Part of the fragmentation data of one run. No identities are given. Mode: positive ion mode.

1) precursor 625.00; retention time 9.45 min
Product m/z    I(rel)
=============================
445.3144       100
279.0945       27
84.9602        26
201.0472       24
446.3184       20
319.2251       20
321.2418       15
401.2884       12
100.0760       11
365.1374       10
98.9621        9
301.0754       8
124.0878       7
337.2391       5
280.0993       5
91.0553        5
133.0887       4
317.2102       4
335.2166       4
229.1417       4
320.2284       4
124.9659       3
100.9570       3
577.3967       3
289.1562       3
333.2030       3
81.0708        3
98.9854        3

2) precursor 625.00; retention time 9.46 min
Product m/z    I(rel)
=============================
445.3141       100
279.0938       25
84.9602        20
201.0472       20
446.3177       19
319.2257       15
100.0770       10
321.2394       9
98.9616        9
301.0762       8
365.1362       8
401.2883       7
124.0870       5
229.1423       5
280.0992       4
98.9851        4
95.0863        3
100.9576       3
337.2345       3
69.9934        3
335.2218       3
317.2102       3
124.9651       3
447.3188       3
91.0542        3
333.2041       3
320.2274       2
577.3920       2

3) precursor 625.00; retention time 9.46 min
Product m/z    I(rel)
=============================
445.3144       100
446.3182       19
84.9602        19
201.0472       18
279.0946       16
319.2255       13
321.2412       9
100.0769       7
98.9623        7
365.1365       6
301.0764       6
401.2883       4
229.1414       3
91.0549        3
124.0868       3
98.9858        3
447.3224       3
95.0856        2
280.0962       2
133.0871       2
357.1494       2
100.9582       2
335.2209       2
289.1552       2
337.2318       2
317.2059       2
577.3951       2
366.1417       2

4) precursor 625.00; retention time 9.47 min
Product m/z    I(rel)
=============================
445.3138       100
201.0475       19
446.3170       19
279.0943       19
84.9603        16
319.2251       14
321.2414       7
100.0759       7
98.9620        7
365.1359       6
301.0747       5
124.0880       4
335.2199       3
401.2894       3
229.1415       3
337.2340       3
95.0869        3
333.2041       3
249.1861       2
193.0864       2
100.9571       2
133.0848       2
280.0975       2
91.0553        2
98.9836        2
577.3950       2
317.2160       2
81.0699        2

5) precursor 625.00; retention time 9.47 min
Product m/z    I(rel)
=============================
445.3144       100
446.3172       20
279.0946       19
84.9602        19
201.0474       16
319.2250       12
100.0761       8
98.9620        8
321.2389       7
301.0764       6
124.0882       5
365.1364       4
229.1432       4
447.3205       3
100.9587       3
337.2368       3
401.2876       3
335.2227       2
193.0850       2
333.2061       2
133.0835       2
280.0988       2
249.1841       2
98.9843        2
109.1033       2
91.0538        2
95.0863        2
69.9939        2

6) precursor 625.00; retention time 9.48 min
Product m/z    I(rel)
=============================
445.3137       100
279.0938       33
489.3411       32
201.0473       30
84.9601        29
319.2258       25
446.3180       18
321.2399       16
100.0766       15
98.9622        13
301.0759       10
357.1494       8
124.0870       8
490.3443       6
335.2207       6
280.0996       6
229.1406       6
98.9848        5
91.0546        5
333.2067       5
337.2345       5
124.9653       5
69.9939        4
193.0845       4
95.0855        4
365.1358       4
249.1831       3
621.4191       3

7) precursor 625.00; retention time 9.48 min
Product m/z    I(rel)
=============================
445.3144       100
489.3408       89
279.0943       55
201.0468       47
84.9600        45
319.2253       37
100.0754       21
321.2408       21
98.9616        20
446.3158       18
490.3453       18
301.0766       17
357.1473       12
229.1414       10
337.2338       9
124.0863       9
133.0880       9
333.2046       8
95.0858        8
91.0540        8
280.0982       8
193.0851       7
335.2188       7
289.1540       6
98.9830        6
100.9567       5
621.4193       5
351.1341       5

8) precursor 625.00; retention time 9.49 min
Product m/z    I(rel)
=============================
489.3401       100
445.3143       39
279.0937       32
201.0467       31
84.9597        28
319.2249       26
490.3436       20
321.2414       13
100.0757       13
357.1485       11
301.0751       11
98.9616        11
446.3173       8
124.0877       7
335.2211       6
229.1412       6
337.2352       6
280.0979       6
193.0862       6
98.9851        5
333.2067       5
133.0871       4
91.0535        4
69.9938        4
119.0860       4
100.9567       4
249.1848       4
351.1315       3

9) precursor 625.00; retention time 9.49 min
Product m/z    I(rel)
=============================
489.3399       100
201.0475       26
279.0942       25
84.9599        22
490.3438       21
445.3148       18
319.2245       18
98.9624        10
357.1493       10
100.0761       10
321.2397       10
301.0758       7
124.0879       6
229.1412       5
446.3214       4
280.0970       4
133.0863       4
335.2191       4
119.0863       3
491.3500       3
337.2366       3
327.2052       3
95.0864        3
333.2028       3
98.9847        3
91.0538        3
124.9653       3
81.0710        3

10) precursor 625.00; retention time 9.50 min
Product m/z    I(rel)
=============================
489.3403       100
490.3436       20
279.0941       18
201.0470       16
84.9599        16
319.2251       13
445.3149       9
357.1474       8
100.0767       8
321.2410       7
98.9612        7
124.0879       6
301.0775       5
133.0866       4
351.1303       3
280.0970       3
119.0870       3
337.2365       3
491.3485       3
320.2288       3
91.0548        3
229.1429       3
100.9577       2
333.2063       2
98.9847        2
89.0610        2
335.2209       2
289.1562       2

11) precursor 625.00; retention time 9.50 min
Product m/z    I(rel)
=============================
489.3403       100
490.3435       21
279.0938       19
201.0468       18
84.9600        16
319.2243       14
357.1490       11
321.2406       8
100.0751       8
98.9619        7
301.0765       6
445.3140       5
133.0859       4
119.0856       4
124.0869       4
229.1405       3
491.3492       3
193.0833       3
333.2037       3
351.1329       3
91.0549        3
361.2378       3
100.9575       3
335.2191       3
337.2358       3
280.0957       3
89.0605        2
95.0860        2

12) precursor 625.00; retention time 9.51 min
Product m/z    I(rel)
=============================
489.3405       100
490.3436       24
279.0938       19
201.0470       19
84.9599        17
319.2246       14
357.1492       11
321.2406       9
98.9622        8
533.3699       7
100.0760       7
301.0758       6
361.2354       6
133.0874       5
445.3133       4
124.0867       4
229.1426       4
337.2351       4
351.1317       3
491.3494       3
335.2218       3
280.0970       3
91.0538        3
100.9577       3
119.0845       3
320.2318       3
69.9945        2
95.0864        2

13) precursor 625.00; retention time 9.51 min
Product m/z    I(rel)
=============================
489.3400       100
201.0469       22
279.0941       22
490.3436       20
319.2247       18
84.9603        18
533.3659       16
357.1483       14
361.2363       11
100.0767       11
321.2402       9
98.9620        7
301.0766       7
124.0877       5
133.0859       5
351.1334       5
229.1412       4
534.3715       4
193.0841       4
91.0560        4
280.0987       4
337.2381       4
491.3488       3
89.0610        3
445.3145       3
335.2197       3
98.9839        3
119.0858       3

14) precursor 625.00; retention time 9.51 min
Product m/z    I(rel)
=============================
489.3401       100
533.3666       47
84.9598        27
279.0939       26
201.0466       24
319.2243       23
361.2355       22
490.3437       21
357.1493       19
321.2415       16
98.9612        12
534.3732       11
100.0761       11
301.0752       8
124.0870       7
351.1298       6
133.0866       5
337.2346       5
229.1415       5
335.2188       5
445.3174       5
100.9571       5
280.0970       5
320.2289       4
91.0547        4
95.0854        4
98.9856        4
69.9950        4

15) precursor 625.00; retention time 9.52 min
Product m/z    I(rel)
=============================
533.3663       100
489.3405       85
361.2357       35
201.0467       35
279.0937       34
84.9600        33
319.2256       29
357.1467       24
534.3708       18
321.2405       18
490.3428       16
100.0760       16
98.9615        14
301.0754       12
124.0874       11
133.0856       8
362.2393       7
335.2198       7
91.0544        6
229.1425       6
193.0826       6
351.1322       6
337.2361       5
100.9575       5
358.1548       5
320.2276       5
69.9938        4
124.9641       4

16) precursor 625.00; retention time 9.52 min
Product m/z    I(rel)
=============================
533.3668       100
489.3409       38
361.2354       29
279.0944       28
201.0473       25
534.3704       24
84.9597        22
319.2252       21
357.1479       16
321.2405       13
100.0760       12
98.9619        10
301.0775       8
124.0882       7
490.3464       7
362.2408       6
133.0860       6
91.0541        5
229.1414       5
280.0975       4
351.1314       4
337.2365       4
100.9580       4
95.0861        4
335.2221       4
98.9844        4
89.0613        3
535.3751       3

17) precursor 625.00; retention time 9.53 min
Product m/z    I(rel)
=============================
533.3666       100
534.3702       23
279.0942       22
361.2361       22
84.9599        19
201.0469       19
319.2252       18
489.3414       18
357.1487       13
321.2402       11
98.9621        9
100.0757       8
301.0754       7
124.0870       5
133.0865       5
362.2406       4
100.9573       4
280.0985       4
535.3749       4
351.1274       4
337.2368       3
490.3448       3
371.2294       3
229.1410       3
320.2299       3
549.3425       3
69.9938        3
91.0543        3

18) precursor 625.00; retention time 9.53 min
Product m/z    I(rel)
=============================
533.3667       100
534.3701       23
84.9605        19
279.0940       17
201.0467       16
361.2354       16
319.2248       15
321.2406       10
489.3411       9
100.0764       9
98.9622        9
357.1473       9
577.3945       5
301.0769       5
133.0860       5
124.0871       4
100.9581       4
229.1420       3
371.2303       3
535.3678       3
91.0551        3
549.3447       3
351.1302       3
98.9861        3
95.0857        3
362.2404       3
335.2202       2
511.3848       2

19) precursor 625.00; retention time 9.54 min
Product m/z    I(rel)
=============================
533.3667       100
534.3702       24
279.0938       20
201.0473       17
84.9600        17
319.2255       16
361.2358       12
577.3924       11
321.2401       11
98.9623        8
357.1475       8
100.0760       8
301.0759       6
133.0870       6
124.0875       6
489.3414       5
280.0981       4
91.0549        3
229.1426       3
335.2199       3
438.3578       3
371.2294       3
535.3734       3
100.9581       3
337.2358       3
549.3438       3
124.9655       3
98.9847        2

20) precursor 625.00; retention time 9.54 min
Product m/z    I(rel)
=============================
533.3665       100
577.3926       30
279.0943       26
534.3708       24
201.0470       23
84.9599        20
319.2249       20
321.2404       13
100.0761       9
361.2369       9
357.1466       8
98.9615        8
301.0767       7
578.3980       7
124.0866       6
133.0871       6
489.3403       5
333.2041       4
535.3745       4
229.1422       4
438.3560       4
337.2350       3
124.9648       3
91.0549        3
89.0612        3
98.9845        3
100.9576       3
320.2298       3

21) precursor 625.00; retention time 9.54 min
Product m/z    I(rel)
=============================
533.3663       100
577.3930       60
84.9602        32
279.0947       29
319.2257       26
201.0464       25
534.3694       23
321.2392       17
578.3980       14
100.0764       13
98.9618        11
357.1482       9
301.0760       8
124.0873       8
133.0850       7
361.2352       5
91.0535        5
337.2359       5
229.1420       5
95.0872        5
280.0961       4
301.1770       4
100.9573       4
438.3580       4
535.3712       4
177.1120       4
335.2268       4
489.3398       4

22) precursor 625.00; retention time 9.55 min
Product m/z    I(rel)
=============================
577.3923       100
533.3667       65
279.0948       31
319.2250       30
84.9597        29
201.0470       27
578.3953       25
321.2408       24
534.3721       17
100.0756       14
98.9620        11
301.0751       11
91.0549        9
335.1255       7
124.0875       7
357.1480       7
133.0849       7
335.2202       6
337.2347       6
100.9571       5
320.2333       5
361.2328       5
81.0712        4
280.0975       4
333.2062       4
579.3997       4
229.1412       4
69.9936        4

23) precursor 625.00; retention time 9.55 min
Product m/z    I(rel)
=============================
577.3930       100
533.3682       30
279.0948       27
578.3965       26
84.9602        25
319.2255       24
201.0466       23
321.2426       21
301.0771       10
335.1273       10
100.0768       10
98.9616        9
534.3737       8
133.0872       7
337.2358       6
124.0880       6
579.3991       5
301.1778       5
91.0547        4
335.2185       4
621.4180       4
357.1458       4
280.0967       4
229.1411       4
239.1333       4
322.2452       3
320.2273       3
249.1830       3

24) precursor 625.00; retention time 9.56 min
Product m/z    I(rel)
=============================
577.3926       100
578.3954       27
319.2256       24
84.9596        21
321.2408       19
279.0936       19
201.0465       19
533.3669       18
335.1253       11
301.0769       10
100.0765       9
98.9614        8
621.4204       8
301.1754       7
133.0869       6
337.2355       6
124.0873       5
357.1490       5
91.0541        4
239.1317       4
579.4012       4
534.3688       4
335.2192       4
229.1435       3
593.3676       3
320.2299       3
563.0912       3
98.9847        3

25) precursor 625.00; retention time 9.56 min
Product m/z    I(rel)
=============================
577.3930       100
578.3963       26
319.2249       23
84.9601        23
321.2408       18
279.0940       18
201.0473       18
621.4200       15
335.1254       13
533.3682       11
301.0766       10
301.1759       9
98.9623        9
100.0764       8
239.1328       7
133.0858       6
91.0554        6
337.2339       5
357.1477       4
579.3991       4
622.4263       4
593.3712       4
320.2299       4
405.2632       4
335.2185       3
100.9582       3
124.0863       3
303.1928       3

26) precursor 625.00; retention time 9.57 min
Product m/z    I(rel)
=============================
577.3929       100
621.4195       34
84.9603        33
319.2250       29
578.3969       26
321.2409       24
279.0943       22
201.0473       22
335.1265       16
98.9626        12
301.1765       9
100.0762       9
301.0749       9
239.1330       9
622.4234       9
91.0549        7
337.2350       6
124.0877       6
133.0869       6
405.2621       6
335.2184       6
533.3659       6
320.2313       6
357.1470       5
579.4027       5
223.1555       5
563.0898       4
280.0952       4

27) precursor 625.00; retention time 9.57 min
Product m/z    I(rel)
=============================
577.3936       100
621.4200       73
319.2254       43
84.9599        42
321.2408       33
201.0473       32
279.0946       30
578.3975       24
622.4230       20
335.1271       18
239.1326       14
98.9618        14
301.0764       14
100.0762       13
311.2954       12
405.2626       12
301.1767       11
337.2365       9
133.0872       8
357.1493       8
320.2294       8
303.1923       7
124.0882       7
223.1553       7
254.0991       7
91.0549        6
335.2203       6
245.1508       6

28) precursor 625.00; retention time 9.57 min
Product m/z    I(rel)
=============================
621.4198       100
577.3937       69
319.2250       47
84.9603        46
311.2961       33
622.4235       30
321.2406       29
201.0472       29
279.0935       28
405.2630       18
98.9624        17
578.3981       16
301.0762       15
239.1319       14
335.1280       13
100.0763       13
303.1919       10
430.3905       9
301.1755       9
337.2349       8
133.0859       8
320.2308       8
335.2217       8
124.0871       7
91.0549        7
257.1067       7
254.0978       7
357.1503       7

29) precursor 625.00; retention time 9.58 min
Product m/z    I(rel)
=============================
621.4188       100
311.2950       49
319.2249       39
84.9598        37
577.3929       34
622.4226       28
321.2403       28
279.0938       24
201.0465       23
405.2616       16
430.3892       13
301.0764       13
100.0764       12
239.1322       11
98.9615        11
337.2357       9
303.1923       8
578.3964       8
312.2982       8
335.2200       8
223.1562       7
301.1777       6
320.2296       6
133.0870       6
335.1254       6
124.0878       6
91.0549        6
257.1060       5

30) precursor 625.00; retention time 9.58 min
Product m/z    I(rel)
=============================
621.4199       100
311.2955       63
319.2251       42
84.9598        30
622.4231       29
279.0937       24
201.0470       24
321.2411       23
430.3903       21
577.3937       19
405.2622       14
301.0762       12
312.2997       12
98.9626        11
239.1337       11
100.0757       8
337.2344       8
303.1904       7
487.0922       7
616.4655       6
301.1768       6
623.4256       6
320.2277       6
335.2198       5
124.0864       5
431.3928       5
95.0860        5
578.4005       5

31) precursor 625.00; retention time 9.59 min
Product m/z    I(rel)
=============================
621.4196       100
311.2954       75
319.2250       41
84.9601        28
622.4233       27
279.0941       26
430.3890       23
201.0470       22
321.2397       20
312.2992       14
98.9624        12
577.3947       12
301.0762       11
100.0762       11
405.2623       11
337.2358       8
487.0937       8
320.2279       8
335.2182       6
133.0864       6
239.1314       6
124.0864       6
623.4285       5
303.1904       5
616.4648       5
431.3925       5
91.0552        5
229.1412       5

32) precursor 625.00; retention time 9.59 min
Product m/z    I(rel)
=============================
621.4194       100
311.2953       80
319.2250       55
84.9600        30
279.0941       26
201.0468       26
622.4223       26
430.3900       23
321.2408       21
312.2994       15
100.0760       13
98.9622        13
301.0765       11
405.2635       10
320.2288       8
337.2373       8
487.0942       8
124.0877       8
335.2198       7
577.3926       7
91.0549        6
100.9589       5
133.0858       5
333.2054       5
623.4259       5
95.0863        5
431.3914       4
81.0707        4

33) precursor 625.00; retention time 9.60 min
Product m/z    I(rel)
=============================
621.4203       100
311.2948       83
319.2259       73
279.0945       46
201.0473       41
84.9603        41
430.3905       28
622.4243       28
321.2416       24
301.0771       23
100.0759       18
98.9623        18
312.2996       14
421.2344       13
124.0876       11
320.2281       10
405.2650       10
335.2186       9
133.0854       9
487.0935       7
229.1435       7
337.2342       7
91.0559        7
100.9574       7
280.0977       7
577.3979       6
333.2082       6
431.3919       6

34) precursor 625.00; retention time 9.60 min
Product m/z    I(rel)
=============================
319.2250       100
621.4188       90
311.2953       79
279.0950       60
84.9601        60
201.0470       58
421.2341       35
321.2401       33
430.3904       27
100.0769       27
98.9623        25
622.4238       23
301.0751       21
124.0872       18
320.2290       17
394.3293       16
335.2201       13
91.0552        13
133.0860       12
337.2359       11
312.2991       11
100.9588       11
229.1425       10
69.9943        9
95.0863        9
280.0998       9
333.2050       9
405.2623       8

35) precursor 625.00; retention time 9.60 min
Product m/z    I(rel)
=============================
319.2251       100
279.0942       71
201.0471       70
84.9604        62
421.2339       57
621.4199       55
311.2958       46
394.3298       35
98.9626        32
100.0761       31
321.2410       29
301.0773       26
124.0870       17
321.1477       15
320.2271       15
622.4254       14
430.3916       13
133.0863       13
95.0872        12
335.2176       12
229.1438       12
100.9577       11
91.0548        11
280.0972       10
337.2361       9
333.2070       9
98.9840        9
124.9661       9

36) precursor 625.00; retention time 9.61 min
Product m/z    I(rel)
=============================
319.2249       100
421.2329       91
201.0469       79
279.0941       73
84.9605        71
394.3307       70
100.0766       37
98.9620        33
311.2957       30
621.4196       30
321.2407       29
301.0763       24
320.2288       20
321.1455       18
124.0874       17
395.3339       17
335.2188       17
133.0861       16
422.2376       15
229.1440       13
95.0858        13
91.0543        13
100.9587       12
124.9652       11
280.0976       11
430.3890       10
449.2887       10
69.9938        9

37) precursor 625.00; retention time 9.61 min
Product m/z    I(rel)
=============================
394.3304       100
421.2328       94
319.2252       81
201.0474       76
279.0935       60
84.9601        57
98.9622        31
100.0762       31
321.2400       21
395.3339       19
301.0766       18
321.1453       18
124.0878       17
422.2368       17
335.2214       14
621.4170       14
320.2282       14
311.2962       13
133.0861       11
449.2870       11
95.0871        10
337.2377       10
280.0976       10
100.9565       9
146.9821       9
229.1426       9
91.0541        9
124.9653       8

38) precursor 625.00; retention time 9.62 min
Product m/z    I(rel)
=============================
394.3300       100
421.2333       96
319.2252       62
84.9601        52
201.0465       49
279.0937       47
98.9615        27
100.0763       27
395.3337       19
321.1463       17
321.2395       17
301.0756       14
422.2378       13
449.2885       13
124.0873       11
320.2275       10
133.0862       10
95.0874        9
335.2204       9
100.9570       9
146.9823       8
280.0997       8
337.2357       7
311.2954       7
98.9843        6
621.4193       6
229.1432       6
81.0716        6

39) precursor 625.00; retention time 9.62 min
Product m/z    I(rel)
=============================
394.3290       100
421.2338       83
319.2254       59
279.0937       50
84.9598        50
201.0473       47
100.0762       25
98.9618        24
395.3337       22
301.0764       17
321.1445       17
321.2400       17
124.0871       16
449.2884       14
422.2369       12
229.1414       10
100.9589       10
133.0856       9
335.2178       9
146.9819       9
280.0966       8
91.0556        8
320.2281       8
124.9639       7
95.0847        7
301.1431       7
98.9853        6
81.0690        6

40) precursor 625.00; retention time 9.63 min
Product m/z    I(rel)
=============================
394.3302       100
421.2338       73
201.0476       62
279.0946       57
319.2249       55
84.9597        53
100.0762       28
98.9617        26
395.3352       19
301.0764       17
321.1460       15
124.0880       15
301.1408       14
422.2370       13
449.2867       12
321.2346       11
335.2211       11
146.9833       10
100.9579       10
229.1425       10
91.0557        9
280.0986       9
95.0852        9
333.2048       8
133.0865       8
321.2496       8
320.2272       8
124.9655       8

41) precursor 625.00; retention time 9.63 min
Product m/z    I(rel)
=============================
394.3306       100
279.0947       87
421.2332       73
84.9597        71
319.2249       68
201.0467       67
301.1420       47
100.0764       40
98.9627        40
321.2401       26
301.0761       24
395.3369       22
124.0873       21
449.2874       15
124.9649       14
321.1432       14
133.0859       13
335.2196       13
149.0235       12
91.0535        12
98.9837        12
333.2072       11
337.2351       11
95.0850        11
81.0717        11
422.2341       10
320.2274       10
280.0970       10

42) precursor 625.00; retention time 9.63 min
Product m/z    I(rel)
=============================
301.1421       100
279.0944       95
84.9599        87
201.0468       81
394.3306       81
319.2249       75
421.2337       57
98.9622        46
100.0759       45
321.2430       29
149.0249       28
124.0873       24
301.0758       22
360.3650       18
100.9595       17
229.1400       16
337.2357       16
335.2201       15
280.0985       14
95.0859        14
133.0883       13
449.2863       13
302.1451       13
124.9659       12
395.3332       12
311.2963       12
69.9935        11
320.2270       11

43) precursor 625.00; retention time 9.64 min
Product m/z    I(rel)
=============================
301.1419       100
279.0938       52
84.9602        51
201.0469       49
319.2253       40
394.3311       28
98.9621        25
100.0765       25
360.3629       23
421.2339       18
149.0227       17
321.2406       16
301.0772       15
124.0870       15
91.0549        14
302.1461       13
335.2224       10
337.2371       10
410.2573       9
133.0867       9
229.1411       9
100.9590       9
311.2924       9
280.0991       8
261.0436       7
333.2072       7
388.2448       7
124.9652       7

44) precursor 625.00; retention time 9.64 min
Product m/z    I(rel)
=============================
301.1420       100
279.0946       44
84.9602        43
201.0467       41
360.3637       41
319.2245       32
149.0244       23
98.9621        21
100.0757       18
302.1465       16
301.0771       15
91.0550        15
124.0884       14
394.3309       13
321.2394       12
311.2964       11
361.3675       11
410.2563       10
268.3011       10
261.0457       10
229.1436       9
421.2374       8
100.9580       8
335.2202       8
280.0987       8
100.0817       7
95.0862        7
133.0864       7

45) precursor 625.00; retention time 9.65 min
Product m/z    I(rel)
=============================
301.1417       100
360.3639       52
279.0939       37
201.0466       34
84.9604        34
319.2259       28
149.0237       21
98.9621        19
100.0759       18
91.0552        15
268.3011       13
361.3675       13
302.1443       12
124.0870       11
301.0756       10
410.2550       10
261.0452       9
321.2411       8
311.2974       8
394.3325       7
229.1421       7
124.9645       7
410.7589       6
280.0972       6
333.2043       6
337.2355       6
335.2222       6
69.9943        5

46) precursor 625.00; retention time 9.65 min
Product m/z    I(rel)
=============================
301.1420       100
360.3626       55
279.0948       37
84.9597        35
201.0469       33
319.2250       25
149.0237       24
100.0763       18
98.9618        18
91.0550        18
302.1448       16
268.3006       16
361.3662       14
410.2571       13
321.2407       13
261.0443       12
301.0764       11
124.0880       11
493.3165       9
432.2711       9
311.2965       7
100.9576       6
335.2167       6
410.7588       6
280.0962       6
133.0869       6
337.2342       6
124.9661       5

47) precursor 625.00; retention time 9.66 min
Product m/z    I(rel)
=============================
301.1418       100
360.3638       58
201.0469       44
279.0946       41
84.9601        40
319.2249       25
149.0235       21
100.0762       20
98.9622        17
302.1449       15
91.0550        15
268.3003       15
410.2562       15
432.2712       14
301.0760       14
321.2411       12
361.3669       12
124.0881       10
493.3155       10
261.0452       10
229.1422       7
280.0986       7
410.7584       7
98.9853        7
100.9580       7
337.2363       6
69.9937        5
217.0552       5

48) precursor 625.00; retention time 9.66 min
Product m/z    I(rel)
=============================
301.1418       100
360.3630       53
279.0947       44
201.0469       43
84.9597        38
319.2256       29
149.0242       25
98.9625        21
100.0759       21
432.2687       20
410.2571       15
91.0549        14
124.0880       14
268.3014       13
321.2411       13
301.0761       13
361.3676       13
302.1458       12
454.2834       10
261.0441       10
432.7709       9
493.3137       9
229.1410       8
100.9575       7
335.2198       7
410.7607       7
333.2039       6
69.9941        6

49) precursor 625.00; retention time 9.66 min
Product m/z    I(rel)
=============================
301.1421       100
201.0472       67
279.0944       66
84.9599        55
360.3631       49
319.2251       39
432.2688       36
98.9620        28
149.0237       28
100.0758       27
301.0758       19
91.0545        18
124.0868       18
321.2413       18
432.7720       16
454.2833       15
302.1457       14
280.0981       12
410.2572       12
229.1430       11
361.3684       11
261.0450       11
268.3018       10
337.2370       9
255.1763       9
493.3160       8
69.9942        8
133.0862       8

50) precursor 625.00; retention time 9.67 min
Product m/z    I(rel)
=============================
301.1421       100
279.0939       60
201.0476       59
84.9601        50
432.2716       38
319.2246       32
360.3643       30
454.2820       30
100.0761       28
98.9621        24
301.0772       20
149.0238       20
124.0868       17
321.2419       15
432.7735       15
302.1462       14
91.0546        13
454.7843       12
229.1404       12
261.0444       9
333.2059       9
255.1759       9
100.9564       9
410.2549       8
476.2945       8
337.2350       8
124.9646       8
69.9952        8

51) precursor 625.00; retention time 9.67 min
Product m/z    I(rel)
=============================
301.1416       100
201.0471       65
279.0943       65
84.9600        60
454.2827       41
432.2686       41
319.2253       39
149.0246       33
98.9619        26
100.0760       26
360.3637       19
301.0751       19
124.0869       17
476.2974       17
91.0549        15
454.7839       15
321.2395       14
432.7698       14
261.0441       12
302.1425       11
229.1419       10
124.9643       10
280.0977       10
335.2224       10
95.0860        9
476.8014       9
255.1749       9
100.9575       8

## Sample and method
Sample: method: UPLC T3 column, positive mode, Q-TOF DIA; run type: blank
Title: CoverCrop RootExudates LCMS/MS DIA
